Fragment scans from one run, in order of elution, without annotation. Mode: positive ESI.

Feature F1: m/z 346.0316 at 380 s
98.9845(9999) 174.9920(2378) 252.9968(1214) 176.9889(1158) 250.9998(582) 329.0047(525) 121.0649(258) 180.1017(203)

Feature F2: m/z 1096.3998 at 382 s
149.0233(9999) 193.0495(5952) 89.0602(3896) 281.1018(3051) 237.0755(2182) 473.1440(1937) 133.0859(1167) 709.2112(475)
517.1702(415) 325.1278(350) 263.0905(311) 175.0387(266) 177.1122(215) 115.0754(211)

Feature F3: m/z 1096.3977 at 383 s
149.0233(9999) 193.0495(7079) 281.1015(3613) 89.0602(3547) 237.0756(2551) 473.1424(1781) 133.0862(1372) 517.1686(494)
709.2069(461) 87.0444(300) 263.0906(295) 325.1273(281) 872.9544(258) 411.0632(232)

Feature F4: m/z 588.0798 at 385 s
139.0154(9999) 215.0232(2027) 98.9845(1349) 217.0201(672) 291.0310(647) 293.0280(636) 543.0208(446) 467.0131(240)
174.9920(230)

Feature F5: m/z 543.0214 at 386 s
139.0155(9999) 98.9846(1694) 215.0234(1438) 217.0203(442)

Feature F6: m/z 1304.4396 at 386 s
149.0233(9999) 193.0495(8398) 89.0602(3601) 281.1017(3154) 237.0755(2805) 473.1440(1323) 133.0859(1226) 517.1702(420)
709.2122(364) 263.0912(339) 325.1278(296) 115.0755(285) 175.0390(231)

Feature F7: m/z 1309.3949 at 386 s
365.1204(9999) 1309.3922(6347) 347.1104(3257) 601.1859(2912) 149.0232(2839) 129.0522(2805) 193.0499(2063) 277.0681(2043)
583.1790(1920) 837.2477(931) 819.2393(845) 513.1349(732) 305.8674(623) 89.0604(587)

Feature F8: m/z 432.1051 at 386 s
98.9845(9999) 174.9921(3364) 252.9969(2639) 176.9890(1474) 135.0571(1301) 250.9999(1301) 387.0468(998) 137.0541(625)
311.0389(244) 119.0858(215) 77.0158(212)

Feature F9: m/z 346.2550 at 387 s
233.1899(9999) 98.9846(6591) 149.0961(4050) 114.0723(3874) 346.2549(3757) 163.1116(2705) 174.9921(1410) 220.1138(1407)
177.1273(1075) 252.9967(742) 135.0805(738) 176.9891(728) 121.0649(612) 234.1936(421)

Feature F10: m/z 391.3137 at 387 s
346.2549(9999) 233.1899(8764) 114.0723(2512) 149.0961(2217) 220.1139(1505) 163.1117(1327) 149.0233(1278) 98.9846(1190)
177.1272(576) 391.3126(420) 135.0804(409) 234.1932(392) 176.9892(328) 121.0648(291)

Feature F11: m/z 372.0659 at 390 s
98.9845(9999) 174.9920(3340) 250.9997(1847) 129.0549(860) 327.0079(817) 101.0597(562) 147.0651(459) 111.0442(379)
176.9891(350) 88.0760(309) 130.0577(285) 311.2929(230) 305.8608(213)

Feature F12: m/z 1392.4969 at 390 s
149.0233(9999) 193.0495(7851) 89.0602(4660) 281.1024(3952) 237.0758(2544) 133.0860(1881) 473.1448(914) 663.9758(621)
542.9549(598) 437.7605(546) 175.0380(539) 115.0755(535) 165.9660(488) 193.9741(465)

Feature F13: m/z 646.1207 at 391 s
139.0154(9999) 98.9845(1889) 215.0232(1887) 217.0202(595) 293.0280(521) 291.0310(519) 601.0631(416) 174.9920(395)
351.0701(351) 273.0648(328) 349.0727(314) 197.0573(254) 251.0000(201)

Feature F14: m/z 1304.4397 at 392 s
149.0233(9999) 193.0495(8705) 89.0602(3484) 281.1018(3232) 237.0756(2859) 473.1429(1512) 133.0858(1202) 709.2066(574)
517.1691(480) 263.0911(282) 115.0756(251) 175.0386(234) 429.1169(227) 147.0448(222)

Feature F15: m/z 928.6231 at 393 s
550.4252(9999) 434.2897(9535) 592.4356(4426) 392.2793(4123) 87.0445(2995) 161.0959(2306) 175.1116(2289) 348.2529(1787)
189.1272(1085) 374.2684(821) 407.2945(807) 281.1534(802) 245.1895(768) 491.3873(726)

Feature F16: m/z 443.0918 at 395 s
98.9846(9999) 135.0572(5493) 139.0155(3974) 174.9923(3403) 77.0159(1673) 250.9999(1318) 215.0240(743) 348.2530(576)
193.0988(488) 175.1110(413) 161.0962(375) 189.1274(324) 305.8773(303) 305.8492(295)

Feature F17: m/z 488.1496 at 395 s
135.0571(9999) 98.9846(8754) 174.9921(4345) 139.0154(3752) 250.9999(3296) 193.0990(2805) 443.0912(2484) 77.0158(1338)
215.0233(1207) 309.0422(540) 291.0313(515) 349.0744(407) 367.0852(314) 161.0966(249)

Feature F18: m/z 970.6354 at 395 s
592.4357(9999) 434.2898(7338) 87.0445(3188) 161.0959(2549) 175.1116(2429) 189.1273(1177) 348.2532(997) 346.2373(874)
491.3877(869) 245.1898(851) 407.2943(828) 147.0803(710) 281.1535(646) 421.3098(612)

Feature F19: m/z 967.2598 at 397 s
967.2630(9999) 819.2379(1123) 149.0234(1011) 347.1096(922) 193.0491(778) 365.1207(580) 815.3140(487) 87.0449(475)
951.2625(404) 129.0517(359) 114.9365(335) 126.9804(329) 179.8602(317)

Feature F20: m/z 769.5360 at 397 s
580.4356(9999) 348.2530(9174) 161.0959(4704) 175.1116(3947) 330.2424(2817) 434.2897(2110) 189.1272(2085) 245.1897(1791)
147.0803(1058) 203.1430(519) 163.1115(381) 149.0959(299) 233.1897(269) 227.1792(265)

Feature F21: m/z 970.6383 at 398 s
592.4360(9999) 434.2901(6650) 87.0446(3188) 161.0961(2298) 175.1118(2131) 189.1274(1150) 348.2535(1048) 491.3885(965)
407.2945(861) 346.2371(808) 245.1897(799) 147.0803(682) 281.1534(637) 247.2059(548)

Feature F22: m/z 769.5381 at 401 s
580.4359(9999) 348.2532(7895) 161.0960(3835) 175.1117(3254) 330.2427(2474) 434.2896(2065) 189.1273(2038) 245.1898(1637)
147.0804(1147) 203.1429(608) 358.2553(421) 87.0449(363) 121.0655(322) 149.0969(309)

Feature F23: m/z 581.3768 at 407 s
392.2791(9999) 434.2897(4355) 161.0959(4196) 175.1117(3462) 189.1274(1677) 245.1897(1220) 147.0805(1153) 536.5735(580)
87.0445(479) 203.1423(437) 105.0702(399) 133.1017(305) 89.0606(249) 119.0861(226)

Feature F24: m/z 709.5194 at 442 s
100.0760(9999) 496.2689(4336) 608.3950(3293) 664.4570(2571) 552.3315(2180) 495.2661(1982) 440.2064(1929) 117.0912(1795)
439.2036(1450) 87.0445(1255) 115.0755(1155) 384.1429(882) 383.1427(739) 99.0808(709)

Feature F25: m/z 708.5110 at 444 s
495.2655(9999) 607.3907(5419) 439.2029(5234) 551.3282(5004) 663.4532(4658) 383.1404(2680) 327.0780(1070)

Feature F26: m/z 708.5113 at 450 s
495.2653(9999) 607.3904(5165) 439.2029(5097) 551.3282(4697) 663.4532(4433) 383.1403(2524) 327.0773(1037)

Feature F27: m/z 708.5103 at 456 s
495.2656(9999) 607.3904(5424) 439.2029(5200) 551.3281(4997) 663.4530(4587) 383.1403(2636) 327.0777(1174) 117.0911(728)
87.0446(476) 89.0602(402) 115.0757(342) 100.0762(341) 133.0859(265) 81.0705(246)

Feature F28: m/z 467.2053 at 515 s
467.2047(9999) 355.0797(3620) 198.9647(3545) 311.0897(2095) 242.9544(1575) 191.1069(264) 151.0285(157) 192.1100(140)
385.1794(137) 149.0237(133) 150.0267(121) 204.8669(115) 434.7355(114) 337.0760(112)

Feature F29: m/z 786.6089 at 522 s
184.0733(9999) 392.2792(2096) 393.2831(1705) 86.0970(929) 175.1118(707) 124.9998(589) 161.0957(435) 100.0762(270)
176.1153(254) 189.1275(236) 117.0915(204)

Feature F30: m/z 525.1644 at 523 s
467.2048(9999) 355.0799(2135) 198.9646(2074) 311.0899(1433) 242.9542(825) 305.8113(376) 305.7821(364) 305.7534(245)
317.9884(221)

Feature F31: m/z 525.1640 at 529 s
467.2047(9999) 198.9645(2097) 355.0789(1916) 311.0899(1108) 242.9549(859)

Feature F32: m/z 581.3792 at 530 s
392.2792(9999) 536.5759(4860) 434.2896(4140) 161.0959(3852) 175.1118(3391) 189.1271(1821) 245.1903(1246) 147.0804(1086)
501.3742(850) 100.0762(664) 203.1431(521) 87.0445(498) 119.0858(400) 105.0702(368)

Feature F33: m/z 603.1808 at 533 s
467.2047(9999) 355.0793(2087) 198.9646(1765) 311.0894(1141) 242.9546(725) 414.2617(665) 456.2720(316) 89.0602(253)

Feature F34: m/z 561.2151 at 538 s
228.9309(9999) 169.9745(5288) 251.9469(3706) 313.9474(3423) 187.9854(2971) 426.0713(2790) 192.9647(2751) 146.9585(2578)
341.0568(2531) 414.2609(2282) 295.9373(2258) 364.0732(1976) 408.0605(1852) 159.0315(1772)

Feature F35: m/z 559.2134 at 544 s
280.0991(9999) 257.0830(8339) 362.0711(6957) 167.9742(6952) 113.9638(6894) 239.0729(6386) 187.9462(6196) 406.0604(5312)
162.9689(5131) 144.9581(4816) 293.9362(4460) 296.0942(3767) 237.0579(3059) 90.9483(3003)

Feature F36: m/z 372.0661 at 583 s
98.9846(9999) 174.9920(3444) 305.8661(2214) 251.0000(2146) 305.8273(1431) 305.8965(989) 325.8725(843) 111.0445(795)
327.0076(716) 90.9773(648) 305.7824(623) 129.0547(601) 101.0604(583) 258.8947(564)

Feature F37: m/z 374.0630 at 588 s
98.9845(9999) 174.9923(2187) 305.8824(2082) 90.9771(1797) 305.8469(1272) 252.9962(1041) 176.9888(969) 305.9107(892)
329.0020(749) 193.8973(655) 250.9984(614)

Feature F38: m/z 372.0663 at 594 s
98.9845(9999) 174.9923(3659) 305.8803(2352) 251.0000(2179) 325.8737(1571) 327.0076(1297) 305.8458(1108) 258.8940(1082)
90.9771(761) 149.1556(572) 130.0580(516)

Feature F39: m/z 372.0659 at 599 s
98.9846(9999) 174.9922(4089) 305.8796(2245) 250.9998(2181) 90.9771(978) 305.9096(879) 305.8386(875) 327.0073(845)
129.0545(787) 147.0653(779) 325.8736(711) 102.9028(632) 218.2038(547) 208.8471(527)

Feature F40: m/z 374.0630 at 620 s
98.9845(9999) 174.9922(2054) 90.9771(1368) 252.9972(1033) 176.9885(921) 242.8499(605) 328.9640(577) 166.1052(501)

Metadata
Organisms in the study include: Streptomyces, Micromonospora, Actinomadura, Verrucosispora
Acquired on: Q Exactive
Study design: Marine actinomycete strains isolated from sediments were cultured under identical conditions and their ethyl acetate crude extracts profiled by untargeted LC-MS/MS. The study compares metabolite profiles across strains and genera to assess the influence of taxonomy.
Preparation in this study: Strains grown 7 days in medium A1 at 30 C, broth extracted with EtOAc, dissolved in MeOH at 2 mg/mL; Vanquish UHPLC, Kinetex C18 column, Q Exactive positive mode DDA.
Strain: PTE-014
Material: bacterial culture crude extract
Medium: medium A1
Extract: ethyl acetate
Method: Q Exactive, C18, positive mode
Time: 7 days
Study: Bacterial extracts from Spur Estremadura
